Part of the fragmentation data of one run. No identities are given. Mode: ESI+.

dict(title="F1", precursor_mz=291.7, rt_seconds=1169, masses=[119.8, 165.6, 147.9, 126.7, 137.8, 151.6, 263.8, 272.9, 91.9], heights=[100, 26, 17, 6, 3, 3, 1, 1, 1])

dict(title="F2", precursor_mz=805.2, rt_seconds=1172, masses=[412.9, 414.0, 759.2, 658.8, 611.6, 804.9, 528.1, 428.4, 768.1, 758.4, 793.5, 776.0, 513.9, 647.9, 787.2, 761.9, 773.1, 726.3, 660.0], heights=[100, 50, 35, 22, 16, 15, 13, 10, 10, 7, 7, 7, 5, 4, 4, 2, 2, 2, 2])

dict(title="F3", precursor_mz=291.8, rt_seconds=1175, masses=[119.8, 147.9, 165.7, 126.6, 151.7, 91.8, 137.6], heights=[100, 18, 14, 5, 3, 3, 2])

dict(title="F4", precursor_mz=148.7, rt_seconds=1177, masses=[116.6, 148.8, 134.4, 129.7, 101.6, 72.7, 84.5, 118.4, 104.2, 83.7, 58.6, 131.9], heights=[100, 38, 35, 10, 7, 5, 5, 4, 3, 2, 2, 1])

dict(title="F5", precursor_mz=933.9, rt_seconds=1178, masses=[692.0, 677.5, 642.9, 915.8, 785.5, 934.2, 927.0, 910.5, 660.7, 805.3, 932.1, 916.4, 692.7, 678.3, 659.7, 737.0, 763.3, 901.9, 683.7, 688.4, 641.8, 531.7], heights=[100, 46, 44, 36, 28, 24, 21, 19, 17, 16, 15, 14, 13, 12, 12, 12, 12, 11, 10, 10, 10, 9])

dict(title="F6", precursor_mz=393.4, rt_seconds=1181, masses=[148.9, 280.6, 149.8, 279.6, 166.8, 150.8, 167.7, 261.5, 168.7, 296.5, 262.5, 260.6, 278.8, 378.3, 113.4, 367.3, 335.8, 221.6, 162.7, 383.3, 148.0, 349.8], heights=[100, 98, 82, 77, 62, 61, 48, 39, 37, 22, 21, 19, 19, 13, 10, 9, 9, 8, 6, 5, 5, 5])

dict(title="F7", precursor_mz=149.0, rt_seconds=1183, masses=[116.5, 148.7, 134.4, 84.8, 115.9, 92.8, 129.7, 115.0, 131.9, 107.6, 131.2, 130.4], heights=[100, 45, 27, 8, 4, 4, 4, 4, 2, 2, 1, 1])

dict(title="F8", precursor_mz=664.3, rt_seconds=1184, masses=[594.4, 655.6, 650.4, 431.8, 657.4, 640.9, 646.1, 596.8], heights=[100, 78, 62, 61, 57, 54, 20, 19])

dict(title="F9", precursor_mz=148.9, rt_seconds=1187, masses=[116.6, 148.9, 134.5, 116.0, 133.8, 129.8, 78.6, 113.8, 58.6, 101.8, 104.6], heights=[100, 37, 27, 18, 9, 7, 3, 2, 2, 2, 2])

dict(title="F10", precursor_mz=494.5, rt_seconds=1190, masses=[401.4, 417.6, 458.2, 414.6, 430.7, 478.3, 382.0, 421.0, 490.4, 477.3, 406.0, 383.0, 240.9, 380.6, 334.2, 451.4, 389.2, 269.3, 413.7, 406.9, 424.0, 271.5], heights=[100, 77, 77, 71, 71, 70, 67, 63, 63, 54, 48, 31, 26, 26, 25, 23, 23, 21, 20, 20, 19, 19])

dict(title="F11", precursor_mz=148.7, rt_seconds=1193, masses=[116.6, 134.5, 148.7, 115.9, 133.7, 101.7, 120.8, 129.9, 84.6, 112.4], heights=[100, 28, 26, 18, 7, 4, 3, 2, 2, 2])

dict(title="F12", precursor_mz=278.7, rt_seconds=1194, masses=[151.7, 166.7, 204.5, 148.8, 279.0, 245.9, 249.6, 249.0, 119.9, 246.9, 248.0, 99.8, 242.4, 165.8, 260.8, 221.5, 265.8], heights=[100, 53, 45, 35, 18, 9, 9, 8, 7, 5, 5, 4, 4, 3, 3, 2, 2])

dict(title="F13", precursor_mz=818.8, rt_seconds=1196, masses=[742.4, 733.2, 783.2, 654.5, 796.7, 329.9, 818.8, 686.1, 810.2, 333.8, 461.8, 607.7, 635.0, 490.8, 444.4, 516.1, 771.4], heights=[100, 75, 56, 37, 36, 35, 27, 22, 17, 14, 14, 14, 11, 11, 10, 8, 5])

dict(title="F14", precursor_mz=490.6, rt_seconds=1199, masses=[378.7, 266.4, 280.6, 474.4, 411.2, 418.1, 471.6, 377.6, 406.7, 409.2, 283.6, 395.1, 476.5, 265.5, 444.5, 428.0, 460.7, 339.6, 370.2, 391.0, 306.2, 298.0], heights=[100, 42, 35, 19, 12, 11, 11, 10, 9, 9, 8, 6, 6, 6, 6, 5, 4, 3, 3, 3, 2, 1])

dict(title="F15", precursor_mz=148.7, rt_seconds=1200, masses=[116.6, 148.7, 134.4, 115.8, 130.8, 104.6, 102.7, 118.5, 129.4, 101.8, 84.8, 132.8], heights=[100, 38, 22, 7, 4, 4, 4, 3, 3, 2, 2, 1])

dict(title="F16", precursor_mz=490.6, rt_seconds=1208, masses=[378.5, 313.1, 204.8, 407.8, 458.8, 444.0, 438.2, 482.2, 444.8, 359.6, 386.0, 245.7, 462.8, 487.4, 357.4, 348.4, 248.5, 352.6, 392.0, 409.6, 246.4, 369.1], heights=[100, 54, 41, 37, 34, 29, 27, 23, 20, 19, 17, 16, 14, 12, 12, 11, 11, 10, 10, 9, 8, 8])

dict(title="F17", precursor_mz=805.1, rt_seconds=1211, masses=[413.0, 414.0, 804.7, 475.6, 743.2, 729.3, 412.2, 457.2, 758.3, 759.0, 714.5, 706.4, 787.1, 741.0, 692.7, 577.1, 429.6, 789.6, 753.2, 719.0, 300.9, 384.1], heights=[100, 68, 8, 6, 5, 5, 4, 4, 4, 4, 4, 4, 3, 3, 3, 2, 2, 2, 2, 2, 1, 1])

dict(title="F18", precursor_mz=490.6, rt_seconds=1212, masses=[378.7, 409.7, 266.7, 198.7, 280.4, 364.6, 472.0, 428.0, 248.8, 444.6, 376.3, 423.4, 298.0, 392.1, 466.4, 350.2, 279.4, 332.6, 459.9, 405.7, 330.7, 490.9], heights=[100, 83, 66, 32, 31, 30, 29, 24, 18, 17, 17, 13, 12, 11, 10, 8, 7, 7, 6, 5, 5, 4])

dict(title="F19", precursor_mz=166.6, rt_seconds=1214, masses=[134.6, 152.5, 148.8, 120.0, 166.7, 133.5, 79.0, 151.6, 104.7, 146.6, 120.8, 103.6, 138.7, 73.8, 92.8, 108.8], heights=[100, 58, 58, 55, 23, 18, 9, 8, 6, 6, 5, 4, 3, 2, 2, 2])

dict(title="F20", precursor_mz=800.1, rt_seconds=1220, masses=[800.0, 488.2, 790.7, 736.1, 706.8, 704.2, 767.2, 788.6, 571.9, 471.9, 747.0, 412.7, 608.6, 520.3, 782.6, 757.7, 755.7, 737.1], heights=[100, 77, 53, 46, 45, 41, 39, 35, 32, 19, 15, 14, 12, 12, 11, 8, 7, 5])

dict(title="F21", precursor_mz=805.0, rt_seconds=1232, masses=[413.0, 414.0, 412.1, 613.7, 506.0, 759.2, 511.2, 531.3, 708.2, 667.5, 634.6, 771.7, 444.2], heights=[100, 82, 13, 7, 6, 6, 6, 4, 4, 4, 4, 2, 2])

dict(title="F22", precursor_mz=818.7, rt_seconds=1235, masses=[709.2, 720.4, 819.1, 714.4, 428.0, 477.9, 351.9, 789.6, 459.4, 631.2, 759.9, 732.8, 798.9, 343.4, 654.7, 682.0, 772.7, 802.8, 801.3], heights=[100, 87, 70, 64, 62, 46, 42, 39, 38, 37, 29, 28, 28, 25, 18, 14, 14, 11, 8])

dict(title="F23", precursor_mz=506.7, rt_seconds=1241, masses=[506.6, 440.8, 382.3, 494.2, 497.5, 417.2, 453.7, 255.8, 204.5, 323.6, 390.7, 364.9, 484.9, 459.9, 435.9, 470.0], heights=[100, 40, 38, 37, 23, 20, 16, 13, 11, 11, 10, 8, 7, 5, 5, 4])

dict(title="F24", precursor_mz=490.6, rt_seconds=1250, masses=[468.0, 378.5, 491.0, 461.2, 298.7, 410.5, 474.6, 445.5, 348.6, 387.1, 377.6, 380.7, 471.9, 283.8, 409.1, 229.0, 265.7, 345.7, 353.0, 472.7, 266.9, 364.8], heights=[100, 82, 55, 35, 33, 30, 30, 27, 27, 26, 26, 25, 25, 22, 18, 15, 15, 15, 15, 13, 12, 10])

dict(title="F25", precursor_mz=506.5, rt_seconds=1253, masses=[382.6, 294.3, 412.9, 459.8, 312.1, 348.6, 495.2, 457.7, 268.0, 297.6, 428.6, 426.1, 503.4, 396.9, 489.0, 473.7], heights=[100, 44, 42, 42, 39, 35, 34, 34, 26, 19, 16, 14, 13, 9, 8, 6])

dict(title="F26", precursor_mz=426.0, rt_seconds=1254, masses=[313.2, 426.0, 403.4, 291.0, 350.9, 404.3, 370.2, 369.4, 338.5, 268.6, 362.7, 395.4, 414.2, 409.0, 293.5], heights=[100, 99, 78, 49, 42, 36, 30, 29, 27, 25, 23, 21, 20, 19, 6])

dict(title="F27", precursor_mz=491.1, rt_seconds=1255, masses=[378.6, 266.7, 350.5, 266.1, 402.0, 430.2, 445.1, 247.3, 410.3, 392.5, 333.6, 298.4, 412.3, 367.9, 400.6, 283.9, 431.4, 318.3, 404.6, 409.1, 334.7, 462.8], heights=[100, 55, 43, 40, 36, 34, 31, 28, 25, 25, 24, 23, 22, 21, 19, 18, 17, 14, 12, 12, 11, 11])

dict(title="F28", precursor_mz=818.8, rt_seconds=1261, masses=[800.9, 608.8, 562.3, 819.1, 760.5, 649.7, 808.1, 689.9, 732.9, 788.3, 783.3, 686.3, 745.7], heights=[100, 42, 34, 30, 23, 23, 21, 15, 13, 10, 8, 7, 7])

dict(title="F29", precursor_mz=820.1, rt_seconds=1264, masses=[747.9, 427.5, 781.8, 702.2, 679.1, 667.0, 818.6, 696.6, 749.9, 810.6, 789.4, 660.5, 411.0, 460.5, 766.2, 697.9, 803.7, 820.0, 783.5], heights=[100, 64, 51, 46, 38, 37, 31, 26, 24, 23, 23, 19, 19, 17, 16, 15, 15, 15, 5])

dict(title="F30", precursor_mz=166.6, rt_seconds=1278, masses=[152.5, 134.5, 119.8, 148.9, 164.7, 148.2, 166.7, 138.9, 121.1, 106.7, 133.7], heights=[100, 84, 59, 44, 42, 24, 12, 8, 7, 6, 6])

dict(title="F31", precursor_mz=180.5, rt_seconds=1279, masses=[162.7, 152.6, 148.3, 148.9, 104.7, 127.5, 119.7, 133.7], heights=[100, 75, 50, 38, 19, 17, 16, 5])

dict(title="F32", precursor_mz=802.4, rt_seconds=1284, masses=[802.1, 711.8, 682.3, 369.7, 716.9, 739.0, 740.6, 540.1, 792.7, 754.9, 726.9, 329.7, 721.9, 491.5, 773.3, 745.3, 343.9, 799.7, 547.9, 689.7, 671.8], heights=[100, 37, 34, 30, 29, 29, 27, 26, 20, 19, 16, 16, 15, 12, 12, 11, 11, 9, 9, 7, 4])

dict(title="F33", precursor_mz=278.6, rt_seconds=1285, masses=[204.4, 261.7, 263.9, 151.8, 166.7, 278.8, 229.0, 250.8, 148.8, 162.9, 259.9, 233.0, 112.7, 220.7], heights=[100, 66, 50, 42, 36, 31, 21, 19, 19, 15, 14, 12, 11, 9])

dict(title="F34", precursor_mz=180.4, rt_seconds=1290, masses=[162.8, 180.3, 98.6, 153.1, 124.2, 94.5, 154.6, 162.2, 163.8, 149.1, 134.8, 118.5], heights=[100, 31, 16, 14, 13, 13, 6, 5, 5, 5, 5, 2])

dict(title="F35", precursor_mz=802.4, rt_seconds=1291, masses=[755.9, 602.7, 789.8, 383.1, 787.3, 734.4, 503.3, 795.5, 744.0, 523.7, 547.1, 756.8], heights=[100, 51, 49, 31, 24, 24, 22, 18, 14, 12, 11, 5])

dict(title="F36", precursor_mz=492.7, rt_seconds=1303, masses=[412.3, 398.0, 351.8, 335.8, 493.1, 396.0, 411.3, 434.7, 397.1, 413.7, 380.5, 314.5, 365.5, 404.7, 228.8, 473.9, 446.2, 379.5, 196.9, 418.8, 464.5, 281.8], heights=[100, 69, 65, 62, 56, 55, 52, 38, 33, 30, 29, 28, 26, 26, 25, 24, 24, 21, 21, 19, 17, 15])

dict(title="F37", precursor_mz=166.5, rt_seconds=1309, masses=[152.5, 119.9, 148.5, 166.9, 134.8, 119.2, 120.8, 136.8, 104.9, 151.1, 163.7, 122.7], heights=[100, 82, 63, 48, 44, 16, 15, 12, 11, 5, 5, 3])

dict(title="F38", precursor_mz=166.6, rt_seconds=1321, masses=[152.4, 148.9, 120.0, 133.4, 166.8, 134.5, 120.9, 163.6, 147.9, 138.7, 162.9], heights=[100, 43, 36, 27, 24, 16, 12, 12, 11, 6, 5])

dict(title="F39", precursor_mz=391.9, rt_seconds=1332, masses=[148.9, 278.6, 166.7, 260.3, 180.6, 112.6, 162.9, 279.7, 258.9, 111.7, 257.7, 149.8], heights=[100, 97, 52, 41, 8, 6, 6, 3, 2, 2, 1, 1])

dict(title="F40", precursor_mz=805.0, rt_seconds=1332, masses=[413.9, 413.0, 805.4, 412.4, 786.0, 775.8, 745.7, 758.8, 674.7, 685.7, 641.2, 640.2, 773.2, 446.7, 720.8, 776.7, 719.0, 689.1, 779.2], heights=[100, 91, 11, 10, 9, 8, 7, 6, 5, 4, 3, 3, 2, 2, 2, 2, 2, 2, 1])

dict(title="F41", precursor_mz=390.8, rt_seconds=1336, masses=[148.9, 278.6, 166.6, 260.2, 180.6, 162.8, 112.4, 259.2, 149.5], heights=[100, 77, 62, 19, 9, 5, 3, 2, 1])

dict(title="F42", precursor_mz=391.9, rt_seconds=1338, masses=[278.6, 148.9, 166.7, 260.4, 180.6, 258.9, 112.7, 149.7, 279.7, 111.5, 168.0, 162.9, 259.6, 165.7, 277.6, 261.6], heights=[100, 87, 41, 37, 6, 5, 4, 4, 3, 2, 2, 2, 2, 2, 2, 1])

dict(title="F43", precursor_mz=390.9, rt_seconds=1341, masses=[148.9, 278.6, 166.7, 260.4, 162.9, 112.5, 180.5, 166.0, 168.5, 258.4, 391.0, 164.5], heights=[100, 67, 51, 22, 4, 4, 3, 3, 2, 1, 1, 1])

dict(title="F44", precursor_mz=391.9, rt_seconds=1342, masses=[278.6, 148.9, 166.7, 260.3, 112.6, 180.6, 162.8, 277.7, 149.6, 279.6, 261.5, 167.6, 111.9, 258.7, 109.1], heights=[100, 84, 40, 33, 6, 6, 5, 4, 2, 2, 2, 2, 1, 1, 1])

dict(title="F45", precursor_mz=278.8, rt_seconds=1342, masses=[148.8, 204.6, 166.6, 232.1, 261.0, 264.6, 278.8, 236.4, 276.6, 151.6, 196.8, 203.9, 102.1, 250.9, 263.5, 244.5, 235.0, 232.9], heights=[100, 79, 57, 29, 19, 16, 10, 10, 9, 8, 8, 7, 6, 4, 3, 2, 2, 1])

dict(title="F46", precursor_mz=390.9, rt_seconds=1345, masses=[148.9, 278.6, 166.6, 260.0, 260.6, 180.7, 162.9, 112.5, 277.7, 148.2], heights=[100, 84, 58, 14, 8, 5, 4, 3, 2, 1])

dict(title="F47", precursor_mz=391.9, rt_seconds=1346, masses=[278.6, 148.9, 166.6, 260.4, 112.4, 259.3, 258.4, 279.6, 180.6, 275.7, 179.8, 277.8, 162.9], heights=[100, 91, 47, 37, 3, 2, 2, 2, 1, 1, 1, 1, 1])

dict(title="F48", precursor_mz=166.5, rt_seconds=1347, masses=[119.8, 134.6, 152.5, 148.7, 166.8, 120.9, 133.4, 138.7, 106.4, 156.5, 150.2, 147.3, 151.1], heights=[100, 74, 49, 47, 41, 38, 32, 11, 10, 9, 6, 5, 4])

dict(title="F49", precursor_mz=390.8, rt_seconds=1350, masses=[148.9, 278.6, 166.6, 260.4, 180.6, 259.3, 112.6, 162.9, 277.5, 375.3], heights=[100, 85, 58, 15, 8, 5, 3, 2, 2, 1])

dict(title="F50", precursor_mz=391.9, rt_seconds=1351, masses=[278.6, 148.9, 166.6, 260.4, 259.4, 180.7, 112.5, 162.8, 277.9, 150.0, 279.8, 258.4], heights=[100, 95, 58, 34, 7, 6, 5, 4, 4, 4, 2, 2])

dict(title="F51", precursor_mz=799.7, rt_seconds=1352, masses=[799.7, 603.6, 770.2, 784.8, 762.1, 741.6, 703.0, 701.8, 768.1, 779.8, 756.0, 649.5, 731.2, 724.0, 753.1, 761.3], heights=[100, 74, 36, 35, 22, 17, 17, 16, 15, 15, 12, 12, 11, 9, 9, 3])

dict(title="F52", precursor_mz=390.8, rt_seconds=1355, masses=[148.9, 278.7, 166.6, 260.5, 180.5, 259.7, 112.5, 162.9, 258.7, 277.6, 149.5, 111.5], heights=[100, 74, 51, 13, 6, 5, 4, 3, 2, 2, 1, 1])

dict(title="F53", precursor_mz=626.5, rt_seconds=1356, masses=[626.2, 476.0, 608.9, 298.6, 607.6, 229.3, 580.0, 581.5], heights=[100, 47, 36, 28, 20, 9, 7, 4])

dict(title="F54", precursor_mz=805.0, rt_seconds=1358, masses=[412.9, 413.9, 589.0, 737.1, 805.1, 758.6, 772.6, 761.5, 775.0, 541.8, 781.5, 608.8, 549.7, 656.8, 795.4, 768.4, 661.0, 300.7, 595.9, 302.0, 750.2], heights=[100, 72, 8, 8, 7, 6, 6, 4, 4, 4, 3, 3, 3, 2, 2, 2, 2, 2, 2, 1, 1])

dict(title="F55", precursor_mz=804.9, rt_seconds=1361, masses=[413.1, 413.9, 805.1, 672.3, 608.7, 667.9, 504.7, 468.3, 705.1, 658.0, 412.4, 773.1, 428.3, 777.1], heights=[100, 77, 14, 4, 3, 2, 2, 2, 2, 2, 1, 1, 1, 1])

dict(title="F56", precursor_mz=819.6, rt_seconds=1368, masses=[819.5, 791.9, 773.1, 774.4, 771.2, 784.3, 574.9, 803.9, 667.1, 801.7, 783.2, 729.1, 471.9, 712.4, 691.1, 491.3, 714.1], heights=[100, 84, 58, 38, 23, 23, 22, 17, 15, 14, 12, 12, 11, 11, 10, 10, 3])

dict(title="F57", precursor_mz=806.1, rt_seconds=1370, masses=[414.0, 412.9, 773.9, 798.0, 796.4, 414.8, 751.8, 763.9, 689.2, 788.1, 380.5, 767.3, 339.9, 724.7, 301.9, 716.0, 702.6, 303.2, 776.7, 434.8, 806.0, 780.4], heights=[100, 56, 46, 41, 37, 31, 31, 29, 15, 15, 14, 12, 12, 11, 10, 9, 9, 9, 8, 8, 5, 5])

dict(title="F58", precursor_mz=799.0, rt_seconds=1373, masses=[798.9, 777.6, 761.0, 769.5, 734.9, 680.5, 411.8, 466.3, 636.5, 749.4, 718.7, 767.4, 541.5], heights=[100, 24, 23, 23, 16, 14, 11, 11, 11, 9, 8, 8, 5])

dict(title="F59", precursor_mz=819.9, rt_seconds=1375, masses=[693.6, 741.5, 810.0, 751.6, 820.3, 634.4, 508.4, 675.3, 605.8, 772.8, 747.6, 801.2, 703.2], heights=[100, 54, 39, 33, 32, 29, 23, 17, 13, 9, 8, 8, 7])

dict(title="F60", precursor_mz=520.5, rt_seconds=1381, masses=[511.7, 491.8, 502.6, 476.8, 503.2, 512.3, 384.7, 454.0, 413.9, 441.4, 470.3, 471.7], heights=[100, 51, 48, 45, 40, 33, 29, 22, 18, 16, 14, 13])

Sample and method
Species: Pseudomonas aeruginosa
Instrument: LCQ Advantage
Strain: PA14
Treatment: taurolithocholic acid (TLCA)
Dataset: Biofilm inhibitor taurolithocholic acid alters colony morphology, specialized metabolism, and virulence of Pseudomonas aeruginosa
